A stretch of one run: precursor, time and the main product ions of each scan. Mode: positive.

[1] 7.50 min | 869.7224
mz,intensity
869.7125,180
811.6638,999
811.5812,36
184.0730,173

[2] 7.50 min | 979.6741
mz,intensity
979.6744,208
785.6490,999
784.5803,22
184.0733,126

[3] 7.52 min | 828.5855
mz,intensity
770.6022,999
769.4946,30
184.0736,150

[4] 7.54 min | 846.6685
mz,intensity
846.6602,195
788.6127,999
184.0739,113

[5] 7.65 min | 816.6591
mz,intensity
810.5939,33
758.5667,999
757.5150,27
186.0775,60
185.0768,181
184.0737,788

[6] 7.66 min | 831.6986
mz,intensity
831.6920,857
773.6461,999
184.0736,326

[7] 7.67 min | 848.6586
mz,intensity
848.6513,999
790.6205,300
789.6168,40
185.0777,7
184.0738,149

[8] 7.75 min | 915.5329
mz,intensity
915.5410,105
857.6491,43
857.4824,62
721.5051,999
253.0888,340
195.0361,95
59.0635,50

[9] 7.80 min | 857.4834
mz,intensity
857.4838,105
799.6675,999
195.0362,51
184.0734,168

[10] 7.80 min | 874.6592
mz,intensity
874.6704,999
816.6371,244
815.6348,26
601.5187,10
577.5236,8
575.5057,8
185.0772,7
184.0732,118

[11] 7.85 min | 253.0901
mz,intensity
253.0889,138
195.0355,999
134.9778,56
116.9680,671
59.0628,413

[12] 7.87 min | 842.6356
mz,intensity
842.6472,869
784.5780,999
783.5677,23
184.0721,158

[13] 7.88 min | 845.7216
mz,intensity
845.7184,139
787.6652,999
184.0736,181

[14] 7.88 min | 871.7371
mz,intensity
871.7360,128
813.6819,999
184.0734,166

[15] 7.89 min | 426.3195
mz,intensity
426.3216,999
417.3105,172
404.3116,14
321.2030,9
307.2129,12
264.2667,141
244.1427,5
240.0338,20
222.0164,29
184.0732,17
180.9610,33
162.9472,139
136.9290,8
118.9201,14
104.1068,8
93.0730,7
86.0995,21
79.0582,7

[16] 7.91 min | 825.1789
mz,intensity
820.1548,43
819.6536,87
815.6907,22
814.6830,788
814.6171,48
813.6792,999
809.6538,38
795.6429,29
777.5884,171
776.5887,293
766.5454,44
653.5996,114
652.6014,166
612.6028,30
185.0776,37
184.0732,698

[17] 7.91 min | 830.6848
mz,intensity
772.6155,999
385.2677,24
184.0724,137

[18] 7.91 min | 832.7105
mz,intensity
774.6353,999
691.6008,23
649.5146,20
630.6216,25
612.6024,29
184.0733,138

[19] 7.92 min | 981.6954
mz,intensity
981.6909,230
787.6686,999
787.5969,34
184.0728,141

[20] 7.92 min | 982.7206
mz,intensity
788.6682,999
788.5992,75
787.6630,130
184.0739,129

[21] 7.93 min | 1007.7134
mz,intensity
1007.7083,224
813.6812,999
184.0726,120

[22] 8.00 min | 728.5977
mz,intensity
711.5514,21
711.4633,71
698.5729,117
693.4503,41
670.5790,31
670.5242,61
669.4921,41
668.5649,41
668.4785,999
667.4979,30
667.4777,112
626.4654,69
613.5416,27
608.4885,53
608.4641,264
607.4653,114
587.5576,67
587.5330,67
579.5178,38
545.5060,37
539.4412,37
493.4481,26
460.2726,25
455.3112,25
439.3879,74
430.3672,33
392.2946,132
369.2259,30
339.2826,49
337.2770,202
337.2632,40
313.2675,37
295.1892,105
253.0833,66
184.0743,47
59.0615,55

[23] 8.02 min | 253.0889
mz,intensity
253.0901,126
195.0361,999
152.9917,29
134.9787,62
116.9678,717
114.9523,26
88.9381,27
59.0626,478

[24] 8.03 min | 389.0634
mz,intensity
389.0669,58
371.0560,191
195.0363,999
134.9788,33
116.9676,278

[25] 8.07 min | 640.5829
mz,intensity
640.5780,999
623.5573,65
605.5413,533
604.5403,33
603.5378,13
341.2956,203
340.2921,274
339.2926,155

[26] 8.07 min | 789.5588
mz,intensity
789.5538,64
771.6599,28
195.0360,376
186.0775,37
185.0767,136
184.0733,999
125.0002,20

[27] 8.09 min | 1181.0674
mz,intensity
835.6636,28
612.5522,999
595.5316,117
586.5401,209
577.5162,628
569.5161,50
551.5019,650
339.2906,235
313.2744,232

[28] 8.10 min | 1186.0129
mz,intensity
1186.0120,409
617.5097,999
591.4945,399

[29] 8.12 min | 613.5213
mz,intensity
596.5325,73
578.5225,999
577.5193,24
340.2934,292
339.2900,233
314.2778,249
313.2744,249

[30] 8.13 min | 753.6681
mz,intensity
753.6586,999
744.9423,7
736.6336,18
736.5302,18
724.1049,9
724.0688,7
723.6063,14
723.5826,7
723.5610,7
694.5081,33
693.4955,218
633.4726,110
612.5560,12
591.5059,23
579.5360,6
559.5208,6
536.4432,8
393.2866,7
392.2992,9
392.2787,15
377.2383,20
362.2793,9
361.2779,30
339.2127,6
321.2088,27
295.1954,9
59.0627,66

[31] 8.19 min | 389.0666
mz,intensity
389.0628,62
371.0552,214
195.0356,999
152.9880,20
134.9781,38
116.9679,257

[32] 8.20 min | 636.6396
mz,intensity
636.6403,999
619.5228,90
618.6561,81
618.6116,330
601.5683,53
601.5311,138
601.5110,159
554.4525,85
339.2892,173
337.2772,93
264.2649,117
245.2266,23
59.0628,212

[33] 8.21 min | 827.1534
mz,intensity
827.1573,999
823.6837,33
823.6563,67
815.6771,19
809.6902,23
802.6735,28
801.6821,19
797.6287,73
767.6115,46
764.6268,27
764.5912,213
643.6063,25
640.5949,191
630.6266,29
613.6088,45
601.6150,20
185.0745,35
184.0729,875
125.0013,21

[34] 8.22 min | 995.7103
mz,intensity
995.7084,231
801.6814,999
184.0728,133

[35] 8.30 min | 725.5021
mz,intensity
725.4980,343
666.4793,51
643.5172,72
621.0349,33
603.0411,86
542.4805,41
195.0356,999
185.7940,24
116.9681,42
59.0618,54

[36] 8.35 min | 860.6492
mz,intensity
860.6453,999
823.6627,18
802.6861,913
801.6808,66
801.5792,37
801.5450,21
719.6323,52
698.6600,33
677.5501,18
666.6432,31
253.0898,67
195.0353,26
184.0729,157

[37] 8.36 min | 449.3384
mz,intensity
449.3412,997
428.8134,67
420.3248,165
419.8085,99
419.3078,395
328.9345,58
255.0955,244
253.0948,51
240.0307,75
239.0052,99
197.0401,101
196.0386,112
195.0415,224
162.9495,62
121.1028,35
116.9731,35
59.0627,999

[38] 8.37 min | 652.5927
mz,intensity
652.5964,999
635.6030,32
635.5580,199
635.4037,32
634.6266,21
634.6160,58
634.5994,21
634.5342,21
617.5469,950
616.5358,42
381.3302,25
367.3215,60
365.3118,40
355.3251,97
353.3029,380
339.2885,368
337.2612,35
327.2958,68
325.2773,42
133.0868,19
95.0856,20
59.0654,48

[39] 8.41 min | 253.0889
mz,intensity
253.0884,121
195.0359,999
152.9878,23
134.9786,55
116.9680,674
114.9520,24
88.9371,25
59.0625,434

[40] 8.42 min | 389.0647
mz,intensity
389.0643,73
371.0540,212
195.0363,999
134.9791,39
116.9680,250

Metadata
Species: Homo sapiens
Sample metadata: clinical group: healthy control; method: positive mode QTOF; material: fasted plasma
Dataset: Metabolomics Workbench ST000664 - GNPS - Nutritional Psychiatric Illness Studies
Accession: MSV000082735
